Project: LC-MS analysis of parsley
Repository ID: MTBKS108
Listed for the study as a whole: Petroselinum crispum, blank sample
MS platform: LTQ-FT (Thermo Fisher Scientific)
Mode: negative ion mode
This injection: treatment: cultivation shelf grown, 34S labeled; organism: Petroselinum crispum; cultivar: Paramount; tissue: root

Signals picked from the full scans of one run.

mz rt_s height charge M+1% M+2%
939.2782 2170 2.6e4 1 47 10
977.2949 2170 2.5e4 1 59 20
525.2191 2170 1.9e4 1 30 -
401.1090 2170 1.7e4 1 22 -
921.2680 2170 1.3e4 1 42 -
507.1721 2170 1.3e4 - - -
227.0773 2170 1.2e4 - - -
633.2039 2170 1.2e4 1 26 -
735.2348 2172 7.2e4 - - -
619.2242 2172 5.6e4 1 24 -
989.3150 2172 3.2e4 1 47 19
655.1514 2172 1.5e4 1 33 -
293.1241 2177 3.5e4 1 11 -
497.1512 2177 3.2e4 1 21 -
511.2032 2177 2.0e4 1 21 -
736.2381 2179 2.2e4 - - -
613.1773 2181 4.4e4 1 27 -
659.1825 2181 3.4e4 1 29 -
641.1723 2181 2.6e4 1 32 -
759.2347 2181 1.7e4 1 26 -
415.0882 2181 1.6e4 - - -
485.1777 2190 5.6e4 1 19 -
497.1875 2190 5.6e4 1 21 -
531.1831 2190 2.3e4 1 25 15
549.1252 2192 2.6e4 1 25 -
583.2032 2194 7.3e4 1 27 5
679.2449 2194 1.6e4 1 29 -
527.2346 2194 1.4e4 1 19 -
431.1196 2194 1.3e4 1 20 -
433.2080 2194 1.3e4 - - -
515.1406 2197 4.0e4 1 22 -
525.2190 2197 1.9e4 1 20 -
605.1726 2197 1.8e4 1 35 -
373.1503 2197 1.6e4 1 21 -
677.2293 2199 6.5e4 1 31 -
559.2395 2201 1.4e4 1 32 -
993.2526 2201 1.4e4 1 33 -
665.2296 2203 5.1e4 1 27 8
609.2037 2203 2.3e4 - - -
707.1831 2205 1.8e4 - - -
771.1984 2207 5.3e4 1 34 7
505.1928 2207 2.6e4 1 23 15
707.2407 2209 3.7e4 1 23 -
605.2088 2209 2.5e4 1 27 -
361.1503 2212 2.9e4 1 19 -
947.2465 2212 1.9e4 1 43 -
729.1881 2214 2.0e4 1 40 -
497.2240 2214 1.5e4 1 22 -
399.0932 2216 2.5e4 1 23 -
445.1352 2216 1.6e4 - - -
471.1507 2221 5.1e4 1 21 -
461.2027 2223 1.5e4 1 17 -
453.1977 2225 1.8e4 1 22 -
467.1771 2225 1.8e4 1 22 -
755.2400 2227 3.5e4 1 42 11
433.2080 2227 2.0e4 1 22 -
523.2035 2227 1.8e4 1 20 -
721.2194 2227 1.8e4 - - -
473.1664 2230 2.2e4 1 22 -
635.2194 2232 1.5e4 1 38 -
535.1668 2234 3.0e4 1 28 -
813.2090 2234 1.6e4 1 49 -
464.1411 2236 5.7e4 1 21 -
849.3038 2236 3.0e4 1 41 -
437.1220 2236 2.2e4 1 21 35
903.2422 2236 1.5e4 1 36 -
705.2248 2236 1.4e4 - - -
763.2479 2236 1.4e4 1 24 -
905.3303 2236 1.3e4 1 37 -
530.1880 2238 3.3e4 1 26 -
499.1458 2238 2.0e4 1 26 -
473.1301 2238 1.6e4 1 22 -
519.2449 2240 1.9e4 1 28 -
747.1989 2245 2.9e4 1 38 -
861.3037 2245 2.7e4 1 40 -
551.1773 2247 2.9e4 1 27 -
495.2084 2247 1.8e4 1 30 -
595.2971 2247 1.6e4 1 33 -
509.1513 2249 3.3e4 1 18 13
510.2274 2249 1.7e4 - - -
487.1458 2249 1.3e4 1 23 -
379.0671 2251 3.8e4 1 17 -
423.1608 2251 2.2e4 1 21 -
787.2598 2253 2.1e4 1 39 -
356.0975 2253 2.1e4 1 18 -
565.2139 2255 2.1e4 1 25 -
881.3284 2258 2.4e4 1 39 -
813.2092 2258 2.4e4 - - -
517.2293 2258 1.7e4 1 20 -
693.1868 2258 1.7e4 1 24 -
997.3566 2260 4.5e4 1 44 16
901.2981 2260 4.1e4 1 47 10
485.2242 2260 1.6e4 1 22 -
573.1749 2260 1.5e4 - - -
695.1463 2262 6.1e4 1 31 9
537.1979 2262 2.7e4 1 24 -
1121.4106 2262 1.6e4 1 56 -
666.2405 2262 1.2e4 - - -
600.1936 2265 2.6e4 - - -
725.1935 2267 2.3e4 1 30 -
563.1408 2267 1.5e4 1 31 -
387.1662 2267 1.5e4 1 21 -
677.2300 2269 2.8e4 1 37 -
533.1877 2269 2.2e4 1 21 -
727.2453 2269 1.5e4 1 45 -
437.1664 2269 1.4e4 1 23 -
325.0928 2269 1.4e4 - - -
525.1617 2274 3.6e4 - - -
613.2138 2274 2.2e4 1 35 -
505.1928 2276 6.7e4 1 24 -
603.1931 2278 4.4e4 1 26 -
599.1618 2278 1.4e4 1 34 -
1085.3734 2278 1.2e4 1 47 -
899.3561 2280 1.8e4 1 45 -
435.1873 2280 1.2e4 - - -
361.1504 2282 6.8e4 1 17 -
613.1410 2282 1.3e4 - - -
763.2303 2289 3.4e4 1 29 6
713.2302 2289 2.7e4 1 29 -
959.3425 2289 2.0e4 1 42 -
375.1310 2289 1.6e4 - - -
671.2194 2289 1.4e4 - - -
511.2397 2291 4.7e4 1 26 -
1089.3842 2291 2.7e4 1 53 21
681.1672 2291 2.4e4 1 33 -
559.1669 2291 1.9e4 1 27 -
879.3157 2291 1.7e4 1 43 -
927.3158 2291 1.2e4 1 54 -
1041.3838 2294 2.8e4 1 55 24
1007.3624 2294 2.2e4 1 55 14
1055.3643 2294 1.4e4 1 51 -
181.0717 2294 1.3e4 - - -
485.2242 2296 2.8e4 1 19 -
597.1822 2296 1.6e4 1 30 -
521.1878 2299 1.2e4 1 24 -
509.2239 2303 3.2e4 - - -
517.1564 2303 1.9e4 1 30 -
801.2096 2305 2.6e4 1 35 -
181.0716 2305 1.3e4 - - -
443.1031 2308 1.2e4 - - -
497.2239 2310 5.5e4 1 21 -
327.1085 2310 4.0e4 1 15 -
317.0501 2310 1.9e4 1 18 -
617.1357 2310 1.4e4 - - -
639.1566 2310 1.4e4 1 35 -
1003.3307 2312 1.2e4 1 38 -
649.2348 2319 1.6e4 1 40 -
499.2032 2322 4.5e4 1 21 -
699.2498 2324 3.3e4 1 35 -
679.2352 2326 4.1e4 1 29 9
413.1287 2326 1.9e4 1 17 -
227.0771 2326 1.2e4 - - -
523.2034 2329 2.2e4 - - -
521.2239 2331 3.3e4 1 24 -
381.1764 2331 2.0e4 - - -
461.1300 2331 1.8e4 1 19 -
427.1820 2333 7.2e4 1 17 -
393.1025 2333 5.0e4 1 15 -
567.2293 2333 4.0e4 1 22 -
499.1457 2336 1.5e4 - - -
591.1928 2336 1.4e4 - - -
651.1563 2338 3.3e4 1 31 6
487.1456 2338 3.0e4 1 27 -
537.1976 2338 1.7e4 1 21 -
521.1878 2338 1.2e4 1 27 -
307.0657 2340 2.3e4 1 12 -
811.1934 2342 4.7e4 1 40 9
509.2240 2342 3.7e4 1 27 -
629.2449 2342 1.6e4 1 38 -
517.1562 2345 4.5e4 1 21 -
679.1515 2345 1.5e4 1 30 -
554.1961 2345 1.3e4 1 14 -
633.2513 2347 2.4e4 1 30 -
593.1511 2347 1.9e4 1 30 -
463.2549 2347 1.7e4 1 27 -
181.0715 2347 1.3e4 - - -
583.2032 2349 2.9e4 1 28 -
498.1617 2351 1.6e4 1 26 -
597.1824 2351 1.4e4 1 36 -
935.2832 2351 1.3e4 1 52 -
551.1772 2356 5.0e4 - - -
771.1984 2356 2.2e4 1 36 14
681.1672 2356 2.0e4 1 33 -
227.0773 2356 1.3e4 - - -
379.1975 2358 1.3e4 - - -
721.2347 2361 2.4e4 1 34 -
475.1822 2361 1.2e4 1 24 -
505.1928 2363 4.6e4 1 24 -
1391.4504 2365 1.5e4 - - -
787.2667 2368 3.9e4 1 36 10
807.2209 2368 2.2e4 1 37 -
751.2302 2368 2.0e4 1 43 -
1163.3483 2368 1.4e4 1 53 -
1203.4169 2370 5.3e4 1 54 20
501.1617 2370 4.8e4 1 21 12
779.2770 2370 2.3e4 - - -
665.1362 2372 7.2e4 1 32 5
467.1197 2372 4.1e4 1 23 -
781.2411 2374 3.8e4 1 32 -
301.0553 2374 1.8e4 - - -
600.2398 2374 1.4e4 1 28 -
551.1412 2374 1.3e4 - - -
567.2298 2374 1.2e4 - - -
975.3163 2377 2.8e4 1 46 -
529.1568 2377 1.4e4 1 25 -
809.2505 2379 3.0e4 1 37 13
447.1510 2379 2.4e4 - - -
463.2189 2379 2.1e4 1 21 -
593.2089 2379 1.7e4 - - -
427.1823 2379 1.7e4 - - -
1085.3382 2379 1.6e4 1 55 -
883.2150 2379 1.5e4 1 40 -
575.1409 2381 4.4e4 - - -
644.1471 2381 3.3e4 1 28 -
1011.3733 2381 2.3e4 1 45 -
879.2941 2381 1.4e4 1 45 -
617.1282 2381 1.4e4 1 40 30
1061.3902 2383 5.0e4 1 46 18
601.1414 2383 3.8e4 1 27 -
570.1832 2383 3.8e4 1 24 -
636.2305 2383 3.7e4 1 28 -
1089.3477 2383 2.4e4 1 66 -
525.2194 2383 1.9e4 1 23 -
375.1450 2383 1.8e4 1 23 -
641.2091 2383 1.6e4 1 40 -
499.1462 2385 3.7e4 1 26 -
1163.3136 2385 2.5e4 1 43 -
543.1645 2385 2.3e4 1 24 38
859.3253 2385 2.2e4 1 50 -
715.1731 2385 1.8e4 1 30 -
561.1826 2385 1.3e4 - - -
979.3478 2385 1.3e4 1 44 -
893.2733 2387 7.5e4 1 41 -
397.1869 2387 4.9e4 1 24 -
967.2383 2387 3.6e4 1 53 -
553.1779 2387 2.1e4 - - -
587.1619 2390 5.8e4 1 29 -
497.2242 2390 4.9e4 - - -
341.0878 2390 4.6e4 1 18 -
385.0778 2390 3.3e4 1 19 -
351.1297 2390 2.7e4 1 17 -
345.0451 2390 1.8e4 1 21 -
503.1046 2390 1.4e4 - - -
181.0719 2390 1.3e4 - - -
559.1669 2392 5.9e4 1 23 -
591.1930 2394 5.5e4 1 25 -
1029.3627 2394 2.0e4 1 63 -
571.1673 2394 1.3e4 1 32 -
387.0934 2394 1.3e4 - - -
883.3835 2394 1.2e4 1 44 -
567.2295 2396 2.6e4 1 23 -
771.2353 2399 4.7e4 1 32 -
683.2402 2399 4.5e4 1 29 -
465.0677 2399 2.3e4 1 20 -
543.1358 2401 4.7e4 1 23 -
545.1714 2401 1.8e4 - - -
552.1807 2401 1.3e4 - - -
389.1817 2403 5.1e4 1 22 -
907.2524 2403 2.1e4 1 42 -
1025.3519 2403 1.7e4 1 54 -
639.1766 2403 1.2e4 1 32 -
489.0874 2405 3.8e4 1 24 -
501.1617 2405 2.2e4 1 22 -
597.1825 2405 1.8e4 1 33 -
389.1242 2405 1.8e4 1 28 -
977.3792 2405 1.7e4 1 49 -
461.1666 2405 1.4e4 - - -
463.2188 2405 1.3e4 - - -
523.2035 2407 4.9e4 1 21 -
567.1719 2407 4.7e4 1 29 -
1043.3420 2407 4.0e4 1 50 17
583.2033 2407 2.4e4 1 37 -
455.2034 2407 1.8e4 1 22 -
883.3244 2409 3.6e4 1 45 12
584.1622 2409 1.8e4 1 25 -
181.0717 2409 1.4e4 - - -
741.1887 2409 1.3e4 1 32 -
545.1879 2411 3.6e4 1 26 -
801.2097 2414 3.5e4 1 39 -
469.1352 2414 2.6e4 1 23 -
181.0719 2414 1.2e4 - - -
697.2346 2416 3.3e4 1 36 -
575.1407 2418 5.6e4 1 26 -
781.1466 2418 4.1e4 1 32 8
553.1564 2418 2.9e4 1 26 -
625.2134 2418 1.4e4 1 36 -
599.1616 2420 4.6e4 1 23 -
581.1876 2423 1.8e4 1 29 -
267.0874 2425 5.2e4 - - -
575.1983 2425 2.0e4 1 41 -
523.0568 2425 1.9e4 1 23 -
505.0824 2427 7.1e4 1 20 -
683.1825 2427 2.3e4 1 32 -
600.2399 2430 2.1e4 1 27 -
385.1140 2430 1.8e4 1 21 -
629.2451 2432 2.2e4 1 34 -
777.2244 2434 4.9e4 1 33 8
411.0932 2434 4.4e4 1 17 -
543.1720 2434 3.7e4 1 20 -
535.1822 2434 3.2e4 1 27 -
537.1614 2434 1.5e4 1 31 -
547.1293 2434 1.4e4 1 28 -
573.2190 2437 4.0e4 1 25 -
367.1035 2437 1.6e4 - - -
497.2239 2439 2.3e4 1 28 -
593.1875 2439 2.3e4 1 40 -
781.2199 2439 1.5e4 - - -
851.2616 2444 5.9e4 1 43 10
811.1570 2444 4.6e4 1 36 10
695.2188 2444 3.0e4 1 37 -
567.2295 2444 2.4e4 1 24 -
443.1295 2444 1.3e4 - - -
683.2553 2446 3.0e4 1 37 -
501.1616 2446 2.5e4 1 25 -
785.2506 2446 2.0e4 1 37 -
419.1924 2446 1.2e4 - - -
597.1827 2446 1.2e4 - - -
471.2082 2448 1.7e4 - - -
646.1619 2448 1.7e4 1 32 -
415.1610 2451 2.4e4 1 16 -
623.1979 2455 6.3e4 1 29 -
495.2083 2455 1.7e4 - - -
341.1240 2458 2.7e4 - - -
361.0763 2458 2.3e4 1 19 -
841.2044 2458 1.8e4 1 35 -
510.2272 2458 1.6e4 - - -
571.2035 2458 1.6e4 1 36 -
581.1877 2458 1.5e4 - - -
517.1564 2460 3.4e4 1 20 -
477.1980 2460 1.6e4 - - -
761.2661 2460 1.4e4 1 43 -
511.1459 2462 4.8e4 1 24 -
513.1616 2462 1.8e4 - - -
615.2293 2462 1.7e4 1 38 -
617.2088 2464 1.9e4 1 32 -
697.2346 2464 1.6e4 1 45 -
525.2193 2466 3.4e4 1 27 -
811.2879 2466 2.2e4 1 39 -
883.2519 2466 2.1e4 1 44 -
1045.3423 2466 2.1e4 1 58 -
391.1610 2466 1.9e4 1 17 -
365.1078 2466 1.5e4 1 14 -
851.3199 2466 1.4e4 1 56 -
588.1933 2466 1.4e4 1 29 -
685.2348 2466 1.2e4 1 54 -
639.2506 2469 6.7e4 1 24 -
973.3783 2469 2.6e4 1 50 -
569.1647 2469 1.3e4 - - -
1157.3960 2469 1.3e4 1 53 -
1067.3851 2471 4.4e4 1 43 -
596.1833 2471 1.9e4 - - -
662.2301 2471 1.8e4 1 29 -
667.2089 2471 1.6e4 1 32 -
647.1821 2471 1.3e4 1 42 -
227.0773 2471 1.3e4 - - -
629.2088 2473 3.5e4 1 35 -
923.3768 2473 2.9e4 1 43 -
886.2996 2473 2.1e4 1 43 -
489.0875 2473 1.4e4 - - -
389.1818 2475 6.1e4 1 15 -
761.2880 2475 3.5e4 1 42 -
724.2096 2475 2.6e4 1 29 -
835.3252 2475 1.2e4 1 74 -
815.2619 2478 4.0e4 1 32 -
603.1569 2478 2.3e4 1 30 -
711.2145 2478 1.7e4 1 35 -
521.1879 2478 1.5e4 - - -
1099.3148 2478 1.4e4 1 65 -
553.1777 2478 1.2e4 - - -
1005.2741 2478 1.2e4 1 47 -
837.3404 2480 5.7e4 1 39 8
491.1772 2480 3.1e4 1 18 -
598.1496 2480 2.9e4 1 18 -
479.1032 2480 2.7e4 1 21 -
773.2146 2482 6.7e4 1 35 7
861.2676 2482 3.8e4 1 40 28
833.3088 2482 3.5e4 1 39 -
465.2344 2482 3.2e4 1 16 -
851.2617 2482 2.7e4 1 36 -
549.2192 2482 1.5e4 - - -
352.1037 2482 1.4e4 - - -
805.2924 2484 3.6e4 1 43 -
747.3084 2484 2.5e4 1 38 -
567.2085 2484 2.3e4 1 24 -
365.0515 2484 1.8e4 1 18 -
361.1658 2484 1.3e4 - - -
563.1407 2486 5.0e4 1 26 -
743.2767 2486 3.5e4 1 34 -
461.2030 2486 2.3e4 - - -
609.1461 2488 3.4e4 1 30 -
587.1617 2488 3.0e4 1 30 -
785.2509 2488 2.7e4 1 44 -
933.2675 2490 1.9e4 1 45 -
643.2606 2490 1.8e4 1 27 -
552.1571 2490 1.7e4 1 27 -
575.2713 2490 1.3e4 1 36 -
761.2296 2492 5.8e4 1 36 10
575.2346 2492 4.8e4 1 30 -
513.1615 2492 2.5e4 1 23 -
353.0513 2494 6.3e4 1 19 -
